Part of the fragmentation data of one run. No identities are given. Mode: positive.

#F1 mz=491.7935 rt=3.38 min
peaks:
  89.0598: 87
  133.0854: 69
  144.0749: 38
  166.0903: 77
  177.1110: 100
  188.1074: 62
  193.0470: 31
  210.1163: 40
  221.1393: 32
  232.1339: 28
  243.1492: 23
  254.1427: 54
  276.1537: 20
  480.7996: 27
  481.3073: 25
  483.2846: 58
  483.7827: 33
  491.7892: 42

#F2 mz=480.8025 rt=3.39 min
peaks:
  87.0470: 11
  89.0601: 83
  90.0640: 9
  117.0919: 9
  133.0852: 100
  144.0776: 27
  166.0870: 30
  177.1111: 69
  188.1031: 20
  199.1295: 24
  210.1146: 10
  221.1427: 41
  239.1453: 8
  243.1501: 12
  309.1903: 8
  371.2297: 9
  373.9358: 9
  479.2538: 42

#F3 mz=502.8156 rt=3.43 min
peaks:
  87.0423: 11
  89.0601: 77
  107.0750: 11
  124.0817: 18
  133.0854: 100
  144.0782: 10
  155.0966: 13
  166.0888: 31
  177.1093: 30
  188.1017: 15
  199.1241: 32
  210.1136: 32
  221.1428: 16
  232.1302: 22
  243.1526: 15
  472.2605: 11
  472.7898: 12
  501.2628: 42

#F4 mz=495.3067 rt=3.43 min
peaks:
  87.0422: 17
  89.0608: 62
  102.0670: 21
  124.0797: 10
  133.0847: 100
  135.0990: 10
  155.0993: 23
  177.1117: 36
  188.0996: 13
  193.0484: 8
  199.1251: 22
  221.1377: 17
  235.1104: 9
  243.1061: 8
  243.1526: 26
  265.1680: 9
  416.2369: 8
  492.3133: 8

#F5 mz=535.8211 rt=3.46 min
peaks:
  89.0605: 82
  133.0835: 25
  166.0901: 34
  177.1125: 65
  188.1008: 17
  193.0508: 100
  210.1166: 33
  232.1295: 15
  254.1458: 33
  298.6726: 16
  305.1689: 13
  430.9806: 14
  432.2721: 17
  524.8342: 22
  525.3260: 35
  527.3110: 54
  527.8072: 70
  533.3398: 18

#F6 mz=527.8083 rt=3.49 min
peaks:
  89.0599: 100
  133.0839: 60
  140.0683: 11
  144.0735: 19
  155.0986: 18
  166.0884: 29
  177.1131: 66
  188.1034: 22
  199.1277: 13
  221.1350: 36
  232.1278: 12
  243.1513: 30
  254.1393: 13
  309.0230: 13
  317.1856: 12
  525.7997: 12
  526.2757: 17
  527.8065: 12

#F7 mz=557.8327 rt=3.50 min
peaks:
  89.0589: 29
  124.0808: 32
  133.0835: 100
  144.0780: 40
  166.0802: 17
  177.1135: 52
  221.1364: 28
  232.1282: 30
  254.1456: 47
  274.1866: 23
  525.3115: 18
  538.3245: 25
  546.8487: 23
  549.3254: 84
  549.8185: 71
  550.3299: 27
  555.3569: 22
  557.8297: 93

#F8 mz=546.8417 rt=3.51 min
peaks:
  80.0588: 17
  89.0592: 100
  90.0636: 24
  131.0690: 14
  133.0363: 14
  133.0857: 69
  177.1140: 80
  199.1250: 24
  221.1375: 35
  243.1523: 26
  265.1632: 33
  309.1951: 19
  327.1994: 16
  482.7000: 18
  538.3304: 39
  544.3238: 15
  545.2850: 53
  546.8445: 27

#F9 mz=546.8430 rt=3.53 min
peaks:
  89.0595: 100
  90.0357: 13
  124.0817: 23
  133.0840: 75
  155.1044: 11
  165.0769: 12
  175.1026: 17
  177.1098: 74
  188.0986: 18
  199.1249: 21
  221.1400: 60
  232.1296: 11
  243.1515: 21
  265.1599: 15
  298.6767: 13
  309.1863: 18
  385.8889: 13
  539.3378: 14

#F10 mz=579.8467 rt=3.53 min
peaks:
  89.0591: 42
  115.0589: 15
  133.0808: 31
  134.0853: 18
  149.0246: 20
  166.0912: 36
  177.1108: 33
  193.0473: 60
  221.1422: 17
  237.0753: 58
  254.1490: 16
  419.2316: 16
  563.2689: 22
  569.3740: 14
  571.3341: 58
  571.8469: 46
  572.3435: 20
  579.8440: 100

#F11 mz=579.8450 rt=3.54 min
peaks:
  89.0594: 80
  133.0869: 67
  166.0919: 17
  177.1114: 40
  193.0506: 34
  210.1174: 19
  221.1385: 24
  232.1339: 32
  276.1534: 17
  298.1795: 23
  568.8593: 50
  569.3470: 22
  571.3296: 63
  571.8364: 29
  572.3142: 15
  577.3689: 20
  577.8631: 24
  579.8464: 100

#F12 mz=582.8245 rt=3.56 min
peaks:
  89.0597: 100
  116.0848: 11
  133.0854: 69
  175.0942: 11
  177.1093: 22
  188.1044: 15
  193.0518: 26
  199.1301: 13
  221.1376: 27
  265.1651: 15
  571.3347: 22
  571.8176: 19
  579.3188: 13
  579.8575: 28
  580.2899: 19
  580.3470: 23
  580.8435: 12
  582.8224: 51

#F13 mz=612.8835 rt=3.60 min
peaks:
  89.0592: 66
  90.0639: 22
  133.0850: 73
  166.0894: 24
  177.1137: 27
  188.1028: 28
  199.1242: 14
  221.1378: 16
  285.1612: 25
  301.1561: 18
  344.1731: 49
  345.1747: 15
  468.2497: 71
  469.2567: 39
  593.3363: 44
  594.3286: 21
  611.3473: 100
  612.8766: 17

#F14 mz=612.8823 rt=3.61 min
peaks:
  87.0455: 16
  89.0590: 50
  133.0848: 40
  166.0918: 18
  177.1118: 31
  199.1225: 16
  243.1518: 22
  265.1738: 16
  283.1436: 14
  343.1696: 25
  344.1730: 67
  345.1711: 16
  468.2534: 100
  469.2540: 56
  593.3332: 84
  594.3283: 18
  610.2974: 12
  611.3441: 77

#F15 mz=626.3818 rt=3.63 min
peaks:
  89.0593: 16
  133.0859: 26
  177.1120: 13
  221.1364: 9
  243.1507: 5
  246.9232: 5
  289.9415: 5
  541.0027: 6
  615.3571: 9
  615.8582: 5
  622.0323: 7
  623.0311: 100
  623.3478: 5
  623.8730: 17
  624.0333: 23
  624.3063: 5
  624.3632: 8
  624.8689: 7

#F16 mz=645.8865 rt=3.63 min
peaks:
  89.0604: 91
  124.0809: 21
  133.0839: 72
  144.0786: 73
  166.0865: 39
  221.1382: 38
  254.1427: 23
  265.1585: 22
  283.1744: 29
  298.1623: 35
  469.2087: 23
  622.0389: 22
  634.8964: 52
  635.9067: 26
  637.8698: 100
  643.4094: 34
  643.9122: 42
  644.0228: 49

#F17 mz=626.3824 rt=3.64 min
peaks:
  89.0624: 7
  133.0847: 16
  146.0948: 3
  155.0965: 6
  177.1144: 14
  199.1272: 6
  221.1386: 7
  243.1570: 7
  246.9196: 3
  247.9313: 4
  351.9640: 4
  541.0147: 7
  559.0084: 4
  615.8596: 6
  623.0302: 100
  623.8682: 8
  624.0363: 20
  624.3688: 4

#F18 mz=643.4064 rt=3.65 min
peaks:
  89.0591: 100
  102.0701: 19
  103.0742: 18
  123.0461: 24
  133.0851: 42
  144.0771: 60
  186.1268: 18
  191.0864: 18
  254.1438: 23
  276.1589: 18
  287.1475: 32
  536.0603: 18
  575.5918: 17
  615.3654: 21
  635.3806: 26
  637.3702: 49
  641.8397: 20
  643.4053: 67

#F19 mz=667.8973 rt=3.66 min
peaks:
  87.0474: 19
  89.0601: 28
  133.0858: 100
  177.1116: 34
  193.0522: 66
  221.1399: 18
  237.0743: 27
  265.1641: 28
  309.6990: 21
  339.0906: 17
  651.3294: 19
  656.9045: 34
  657.4131: 26
  658.4197: 18
  659.3701: 31
  665.4186: 44
  665.9239: 41
  667.8951: 58

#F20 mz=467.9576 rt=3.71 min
peaks:
  89.0592: 55
  111.0785: 14
  124.0800: 20
  133.0846: 52
  134.0895: 11
  166.0763: 18
  166.0917: 19
  177.1118: 100
  181.0857: 19
  182.0560: 13
  188.1030: 27
  199.1256: 26
  215.1273: 38
  232.0859: 11
  240.9098: 11
  254.1422: 11
  265.1605: 11
  437.2304: 11

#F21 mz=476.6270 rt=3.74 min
peaks:
  80.0550: 17
  89.0607: 44
  102.0681: 31
  113.0625: 11
  124.0792: 28
  131.0685: 8
  133.0853: 100
  146.0959: 9
  155.0521: 6
  155.0997: 22
  159.1055: 11
  168.1050: 7
  177.1116: 30
  178.1152: 7
  199.1216: 8
  221.1474: 8
  265.1625: 8
  414.1376: 6

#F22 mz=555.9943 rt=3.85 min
peaks:
  89.0612: 38
  102.0675: 20
  133.0871: 100
  166.0896: 19
  173.1010: 15
  177.1104: 22
  216.1274: 15
  221.1335: 21
  235.7951: 11
  239.1443: 12
  249.0485: 11
  254.1436: 13
  260.8894: 11
  309.1644: 11
  359.9628: 11
  485.2856: 11
  495.1623: 13
  541.6412: 11

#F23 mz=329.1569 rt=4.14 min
peaks:
  81.0735: 12
  111.0820: 7
  122.0385: 13
  147.0110: 6
  149.0536: 7
  184.1264: 11
  190.0449: 7
  197.9879: 7
  216.0502: 8
  221.0811: 10
  247.1038: 6
  258.8688: 8
  265.0983: 7
  283.1527: 9
  305.0437: 7
  305.1295: 8
  327.2085: 12
  329.1565: 100

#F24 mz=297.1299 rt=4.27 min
peaks:
  85.0267: 8
  95.0889: 12
  96.0835: 9
  161.0965: 8
  179.0673: 6
  195.1405: 9
  215.1305: 21
  221.1068: 5
  227.9329: 7
  235.0667: 7
  237.1116: 21
  239.1984: 9
  247.0788: 9
  270.0544: 6
  284.1674: 9
  295.1536: 17
  295.2008: 10
  297.1330: 100

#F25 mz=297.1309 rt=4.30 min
peaks:
  85.0640: 12
  95.0823: 16
  113.0963: 10
  131.0823: 7
  151.0672: 11
  178.0680: 11
  197.1163: 8
  202.1063: 8
  206.1038: 10
  215.1278: 11
  218.9447: 12
  225.0173: 6
  237.1138: 17
  255.9825: 8
  279.2277: 6
  283.1657: 8
  295.1516: 20
  297.1271: 100

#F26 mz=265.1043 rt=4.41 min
peaks:
  151.0309: 10
  153.0053: 8
  179.0587: 5
  201.0622: 9
  231.1328: 6
  235.0728: 11
  248.1142: 10
  249.1953: 5
  255.0382: 7
  265.1054: 100

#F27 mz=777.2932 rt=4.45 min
peaks:
  81.0701: 7
  89.0565: 9
  97.0658: 11
  151.1175: 11
  185.1028: 8
  201.0752: 7
  215.0249: 7
  290.6996: 8
  382.2282: 11
  456.7160: 11
  478.0301: 8
  497.2966: 10
  542.2234: 13
  597.3794: 7
  598.9670: 9
  697.3818: 8
  760.1044: 7
  777.2932: 100

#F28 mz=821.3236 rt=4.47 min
peaks:
  97.0620: 8
  142.9444: 8
  169.0965: 8
  173.0709: 8
  193.0476: 20
  290.8635: 9
  368.6908: 10
  385.0934: 14
  386.1003: 8
  429.1141: 9
  440.9810: 8
  463.2527: 9
  499.0360: 9
  674.2313: 8
  689.0056: 8
  761.9992: 9
  810.4120: 10
  821.3230: 100

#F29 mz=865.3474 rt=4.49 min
peaks:
  133.0860: 16
  172.0466: 13
  185.0462: 10
  213.1499: 10
  216.1234: 9
  265.1024: 9
  273.0346: 9
  348.9344: 9
  364.1761: 11
  386.0897: 15
  430.1260: 18
  458.3326: 11
  674.0479: 11
  685.9838: 11
  761.1021: 10
  861.4357: 12
  862.0861: 10
  865.3528: 100

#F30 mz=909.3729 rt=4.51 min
peaks:
  82.0377: 8
  89.0590: 17
  159.0945: 6
  217.0324: 6
  237.0801: 9
  355.8401: 6
  394.7147: 10
  397.7711: 6
  456.9346: 6
  599.3492: 7
  624.0129: 6
  673.3257: 8
  797.0143: 6
  890.5335: 6
  892.8252: 7
  905.4248: 8
  905.4666: 7
  909.3702: 100

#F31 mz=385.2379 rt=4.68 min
peaks:
  93.0622: 10
  101.0571: 12
  115.0528: 11
  119.0871: 14
  131.0842: 19
  135.0817: 11
  144.0947: 11
  179.0815: 10
  204.0988: 13
  213.1281: 54
  323.1382: 17
  327.2317: 10
  349.0524: 11
  358.0575: 12
  367.2242: 36
  368.2354: 11
  383.1689: 32
  385.2396: 100

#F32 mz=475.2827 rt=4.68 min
peaks:
  107.9667: 8
  119.0811: 12
  155.1418: 10
  183.1086: 10
  235.1148: 9
  259.0130: 8
  279.1397: 8
  299.1839: 9
  334.1748: 10
  370.0897: 11
  407.2375: 8
  409.2369: 9
  419.2592: 8
  429.1591: 10
  429.2832: 9
  431.1482: 8
  451.1606: 8
  475.2868: 100

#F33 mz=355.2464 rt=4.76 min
peaks:
  171.0126: 3
  216.9946: 7
  226.1907: 3
  229.1271: 4
  232.9370: 3
  251.1259: 3
  272.1669: 3
  289.1260: 5
  294.9679: 2
  295.1525: 3
  311.0118: 3
  319.2270: 3
  333.2943: 3
  336.0714: 3
  337.1801: 6
  337.2128: 4
  353.1350: 3
  355.2489: 100

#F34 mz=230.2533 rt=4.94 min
peaks:
  116.0658: 12
  195.0042: 7
  195.1345: 7
  196.1428: 10
  212.2392: 9
  230.2512: 100

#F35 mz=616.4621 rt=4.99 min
peaks:
  117.0906: 60
  175.1334: 65
  191.9587: 22
  232.9194: 22
  233.1733: 22
  246.9231: 25
  248.9209: 20
  274.9294: 23
  285.9491: 39
  289.9361: 22
  290.9265: 24
  331.9560: 40
  393.9745: 36
  475.9951: 32
  477.9748: 20
  540.0089: 26
  558.0211: 24
  616.4688: 100

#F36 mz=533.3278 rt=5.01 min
peaks:
  121.0664: 6
  145.0980: 9
  163.0391: 5
  177.1621: 7
  179.0300: 6
  194.9892: 5
  240.0459: 5
  363.2965: 5
  387.2543: 5
  411.2379: 5
  419.3408: 6
  472.2666: 6
  473.1920: 6
  487.3267: 12
  488.3317: 9
  494.1789: 7
  517.3180: 5
  533.3312: 100

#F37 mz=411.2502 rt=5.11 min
peaks:
  120.0812: 1
  121.1002: 1
  145.1028: 1
  149.1325: 1
  165.1614: 1
  194.0861: 1
  223.0645: 1
  238.0829: 1
  267.1900: 1
  291.1644: 1
  296.0118: 1
  349.2052: 1
  351.1706: 1
  387.1895: 1
  409.2197: 1
  411.2502: 100

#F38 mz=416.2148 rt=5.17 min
peaks:
  91.0560: 2
  107.0862: 3
  119.0854: 100
  120.0896: 11
  129.0534: 4
  135.0814: 19

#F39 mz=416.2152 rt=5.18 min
peaks:
  107.0871: 3
  119.0853: 100
  120.0885: 11
  129.0545: 3
  135.0802: 16
  281.1426: 2
  416.2158: 2

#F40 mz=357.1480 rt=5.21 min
peaks:
  75.0921: 10
  84.9596: 6
  90.0570: 8
  95.0177: 6
  143.0095: 10
  155.0830: 9
  177.1231: 8
  237.1849: 10
  249.9628: 10
  275.2401: 12
  314.1589: 5
  332.1948: 8
  333.1901: 9
  337.1906: 8
  355.2607: 6
  357.1490: 100

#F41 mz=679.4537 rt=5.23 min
peaks:
  137.1324: 6
  177.1092: 6
  178.0782: 5
  256.1764: 5
  339.1788: 6
  343.1331: 10
  409.2188: 6
  423.1722: 8
  427.0182: 5
  436.2674: 6
  510.0766: 6
  599.3329: 5
  620.8416: 5
  626.9760: 6
  640.0932: 6
  677.3132: 8
  677.4459: 18
  679.4618: 100

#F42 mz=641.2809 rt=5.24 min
peaks:
  121.0999: 10
  129.0712: 9
  149.1275: 10
  199.1443: 13
  293.1902: 9
  339.1792: 10
  343.1194: 9
  400.2123: 13
  461.2214: 11
  545.9091: 10
  580.2905: 9
  581.2709: 20
  582.2211: 10
  582.2643: 9
  582.3104: 11
  638.2902: 18
  639.3103: 33
  641.2815: 100

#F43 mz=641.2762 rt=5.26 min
peaks:
  131.0856: 7
  144.9913: 8
  199.1494: 33
  259.1797: 13
  336.8555: 8
  459.2343: 12
  461.2152: 22
  519.2546: 8
  520.2672: 7
  521.2466: 13
  521.2766: 14
  579.2734: 18
  580.2687: 9
  581.2581: 19
  581.2941: 8
  582.2646: 10
  639.3027: 38
  641.2762: 100

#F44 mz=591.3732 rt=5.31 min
peaks:
  133.0893: 9
  202.1684: 8
  239.1834: 8
  251.0855: 11
  298.1839: 11
  332.9397: 6
  371.2367: 7
  429.2813: 6
  447.2560: 7
  455.2603: 9
  465.3020: 9
  531.2633: 8
  532.7194: 10
  545.2999: 10
  545.3642: 12
  577.6232: 9
  589.4006: 13
  591.3657: 100

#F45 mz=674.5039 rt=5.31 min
peaks:
  117.0895: 34
  124.0750: 26
  127.0308: 18
  153.1312: 19
  175.1328: 57
  183.1147: 18
  221.1380: 18
  255.1981: 20
  291.2167: 27
  301.1369: 30
  337.1772: 33
  357.1494: 76
  358.1447: 41
  601.4457: 22
  613.1539: 19
  657.4848: 59
  663.0214: 20
  674.5110: 100

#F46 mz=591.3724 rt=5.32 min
peaks:
  88.0473: 9
  161.1297: 8
  165.9962: 10
  175.0894: 14
  211.1073: 8
  214.9452: 12
  216.8856: 8
  236.9786: 10
  271.1681: 10
  325.1661: 8
  413.2082: 9
  415.2076: 10
  455.3221: 8
  545.3648: 8
  546.3677: 17
  571.3038: 9
  589.3951: 10
  591.3738: 100

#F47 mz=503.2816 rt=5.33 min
peaks:
  117.0687: 7
  131.0834: 7
  135.1163: 7
  164.1356: 8
  180.9956: 9
  187.1548: 6
  201.0444: 6
  247.1667: 12
  277.0512: 9
  347.0108: 8
  357.0586: 8
  414.3051: 6
  427.2297: 10
  458.3146: 9
  492.8197: 6
  496.0722: 7
  501.3229: 10
  503.2802: 100

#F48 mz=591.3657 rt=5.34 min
peaks:
  123.0811: 5
  139.0785: 7
  195.0009: 5
  213.1097: 6
  213.1692: 7
  236.1170: 7
  280.2166: 7
  302.2249: 7
  428.1201: 6
  475.2463: 7
  533.2775: 5
  535.2427: 6
  543.0826: 7
  545.3517: 10
  553.1913: 8
  569.1893: 6
  589.2141: 6
  591.3717: 100

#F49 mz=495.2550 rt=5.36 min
peaks:
  87.0457: 12
  107.0871: 12
  175.1461: 22
  188.1483: 7
  204.1834: 7
  213.0415: 7
  306.1140: 9
  317.1707: 11
  333.1779: 7
  375.2014: 7
  377.1923: 12
  428.1192: 7
  435.2380: 31
  437.2188: 13
  446.1601: 11
  493.0352: 10
  493.2501: 16
  495.2612: 100

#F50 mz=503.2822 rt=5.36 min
peaks:
  79.0524: 5
  101.0021: 6
  133.0891: 4
  159.0956: 5
  161.0946: 6
  166.0898: 5
  169.0919: 4
  202.1615: 7
  213.1149: 5
  222.2275: 4
  229.1579: 4
  415.2335: 5
  450.2072: 5
  457.2715: 24
  478.1806: 5
  501.2794: 5
  501.3478: 9
  503.2850: 100

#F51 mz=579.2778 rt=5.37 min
peaks:
  89.0594: 9
  135.0126: 13
  142.9435: 10
  161.1301: 10
  191.1386: 9
  215.1784: 10
  256.0909: 12
  319.2303: 10
  366.2612: 9
  378.8400: 15
  380.9890: 9
  381.0124: 11
  459.2432: 17
  506.4995: 9
  519.2685: 17
  541.0059: 11
  577.3361: 18
  579.2812: 100

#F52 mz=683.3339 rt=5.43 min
peaks:
  124.0849: 9
  250.9561: 8
  280.1955: 14
  323.1933: 9
  332.1964: 10
  335.1617: 8
  336.1678: 9
  357.1479: 100
  358.1517: 18
  371.1606: 59
  372.1644: 11
  374.2652: 9
  503.2552: 10
  563.2721: 11
  660.2710: 11
  679.4553: 19
  680.4681: 19
  681.3157: 18

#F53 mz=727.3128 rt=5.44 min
peaks:
  189.1152: 8
  209.1292: 8
  225.1663: 19
  226.1630: 7
  285.1861: 16
  308.1725: 8
  357.1472: 10
  547.2535: 9
  605.2817: 7
  649.3493: 7
  665.3198: 8
  667.2873: 24
  668.2841: 15
  691.3282: 8
  703.2888: 8
  724.3190: 7
  725.3351: 40
  727.3214: 100

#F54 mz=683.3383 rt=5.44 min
peaks:
  81.0687: 11
  195.1193: 14
  293.0065: 15
  301.8629: 12
  335.1616: 25
  336.1525: 20
  357.1440: 100
  358.1499: 17
  361.2094: 14
  371.1637: 44
  372.1664: 20
  375.1481: 12
  435.2458: 12
  485.5812: 13
  501.1956: 11
  519.7347: 11
  680.4572: 12
  681.3315: 11

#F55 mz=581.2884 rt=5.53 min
peaks:
  105.0740: 13
  119.0823: 17
  125.0934: 11
  129.0534: 12
  132.0879: 14
  155.0830: 13
  201.1629: 26
  265.1963: 14
  317.2098: 17
  401.2292: 19
  403.2070: 25
  461.2362: 14
  462.2524: 15
  521.2784: 62
  523.2496: 36
  579.2480: 16
  579.2753: 14
  581.2907: 100

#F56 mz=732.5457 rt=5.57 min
peaks:
  87.0441: 13
  117.0923: 52
  131.0661: 11
  147.1138: 17
  175.1338: 12
  273.1694: 11
  353.2182: 20
  374.2364: 12
  383.1739: 30
  409.2018: 11
  419.2194: 14
  423.3434: 12
  519.2606: 12
  590.6136: 13
  676.7261: 19
  715.5222: 17
  729.9306: 15
  732.5555: 100

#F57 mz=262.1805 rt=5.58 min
peaks:
  186.1308: 6
  188.1071: 5
  194.0073: 4
  201.1117: 6
  201.1741: 6
  214.1210: 10
  229.1461: 37
  230.1489: 8
  244.1727: 58
  247.1529: 5
  262.1829: 100

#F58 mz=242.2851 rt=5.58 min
peaks:
  85.0984: 12
  228.0929: 5
  242.2856: 100

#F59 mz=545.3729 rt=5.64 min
peaks:
  129.0460: 64
  157.1083: 59
  199.1666: 50
  201.1622: 55
  242.9593: 89
  255.1565: 59
  256.1458: 86
  301.1530: 57
  313.2782: 84
  437.1988: 75
  455.2402: 70
  455.2995: 77
  465.2151: 77
  477.8077: 55
  483.3008: 59
  496.2138: 66
  503.3161: 100
  505.3142: 61

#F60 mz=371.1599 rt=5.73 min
peaks:
  91.0611: 7
  95.0868: 5
  133.0855: 10
  164.1421: 6
  228.2049: 4
  229.9307: 6
  233.1909: 5
  248.0869: 4
  281.2307: 3
  345.1315: 6
  346.2144: 5
  347.2073: 4
  371.1636: 100

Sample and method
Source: Homo sapiens
Mass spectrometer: maXis
Study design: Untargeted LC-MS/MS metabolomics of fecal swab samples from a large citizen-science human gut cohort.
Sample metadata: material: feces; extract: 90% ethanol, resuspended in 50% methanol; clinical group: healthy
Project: AmericanGut3K dataset
Keywords: Fecal
Accession: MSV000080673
